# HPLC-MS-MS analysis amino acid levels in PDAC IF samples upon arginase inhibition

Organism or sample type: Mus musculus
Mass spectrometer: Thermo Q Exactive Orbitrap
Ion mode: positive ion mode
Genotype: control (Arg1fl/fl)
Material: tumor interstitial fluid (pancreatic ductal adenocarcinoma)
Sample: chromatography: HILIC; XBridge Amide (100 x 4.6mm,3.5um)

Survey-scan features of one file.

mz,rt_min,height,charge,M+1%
187.0698,9.38,8.4e4,-,-
458.8775,9.38,6.9e4,-,-
368.9333,9.40,6.5e5,-,-
330.9562,9.40,5.0e5,-,-
406.9096,9.40,4.6e5,-,-
149.9927,9.40,4.2e5,-,-
304.9414,9.40,3.0e5,-,-
358.9042,9.40,3.0e5,-,-
412.9598,9.40,2.0e5,-,-
75.2352,9.40,1.5e5,-,-
360.9014,9.40,1.3e5,-,-
482.9044,9.40,9.2e4,-,-
182.9856,9.40,8.8e4,-,-
450.9362,9.43,4.9e5,-,-
488.9130,9.43,2.7e5,-,-
440.9070,9.43,2.3e5,-,-
135.9771,9.43,2.0e5,-,-
313.9985,9.43,1.8e5,-,-
178.0238,9.43,1.7e5,-,-
152.9747,9.43,1.5e5,-,-
379.0368,9.43,1.3e5,-,-
422.9400,9.43,8.9e4,-,-
95.7359,9.43,8.8e4,-,-
80.9533,9.43,8.5e4,-,-
442.9613,9.43,7.0e4,-,-
314.9824,9.45,7.2e5,-,-
188.9533,9.45,6.1e5,-,-
232.9796,9.45,5.6e5,-,-
342.9301,9.45,3.8e5,-,-
265.1116,9.45,3.1e5,-,-
301.0288,9.45,2.3e5,-,-
216.9846,9.45,2.2e5,-,-
120.9607,9.45,2.1e5,-,-
192.0396,9.45,1.4e5,-,-
231.9956,9.45,1.3e5,-,-
91.7424,9.45,1.0e5,-,-
67.0417,9.45,6.3e4,-,-
262.9249,9.48,3.9e5,-,-
424.9333,9.48,3.5e5,-,-
71.2418,9.48,2.6e5,-,-
148.0843,9.48,1.8e5,-,-
225.0343,9.48,1.5e5,-,-
238.9663,9.48,1.5e5,-,-
442.9046,9.48,9.4e4,-,-
269.0128,9.50,8.0e5,-,-
434.9618,9.50,6.1e5,-,-
396.9851,9.50,3.0e5,-,-
75.0570,9.50,1.5e5,-,-
284.9851,9.52,5.3e5,-,-
62.9819,9.52,4.4e5,-,-
472.9393,9.52,4.2e5,-,-
344.9275,9.52,1.9e5,-,-
426.9305,9.52,1.8e5,-,-
105.0208,9.52,1.5e5,-,-
149.0184,9.52,1.2e5,-,-
192.0245,9.52,9.5e4,-,-
280.0918,9.55,3.2e5,-,-
378.0681,9.55,2.0e5,-,-
104.9787,9.55,1.9e5,-,-
478.9880,9.55,1.7e5,-,-
67.2484,9.57,4.5e5,-,-
186.9805,9.57,4.0e5,-,-
268.9744,9.57,3.5e5,-,-
298.0242,9.57,2.8e5,-,-
105.0383,9.57,2.2e5,-,-
272.0060,9.57,2.1e5,-,-
284.9463,9.57,1.3e5,-,-
450.9574,9.57,1.3e5,-,-
186.9831,9.59,7.5e5,-,-
350.9827,9.59,5.4e5,-,-
432.9727,9.59,4.3e5,-,-
186.9788,9.59,3.3e5,-,-
136.0481,9.59,2.5e5,-,-
451.9793,9.59,2.5e5,-,-
228.9831,9.59,2.5e5,-,-
176.0292,9.59,2.2e5,-,-
284.0092,9.59,1.8e5,-,-
244.9596,9.59,1.1e5,-,-
366.8910,9.59,9.3e4,-,-
62.4860,9.59,7.8e4,-,-
120.0031,9.62,3.5e5,-,-
106.0392,9.62,2.5e5,-,-
258.0692,9.62,1.3e5,-,-
64.0100,9.62,1.2e5,-,-
104.9720,9.62,7.4e4,-,-
80.0494,9.62,6.9e4,-,-
187.0448,9.64,2.6e5,-,-
138.0258,9.64,8.1e4,-,-
84.0443,9.64,5.7e4,-,-
134.0187,9.66,7.8e5,-,-
62.9819,9.66,6.4e5,-,-
166.0166,9.66,1.9e5,-,-
144.9842,9.66,1.5e5,-,-
419.9915,9.66,1.4e5,-,-
183.0827,9.66,9.7e4,-,-
351.0187,9.69,6.8e5,-,-
187.0064,9.69,6.4e5,-,-
269.0176,9.69,6.1e5,-,-
433.0283,9.69,4.8e5,-,-
433.0344,9.69,4.8e5,-,-
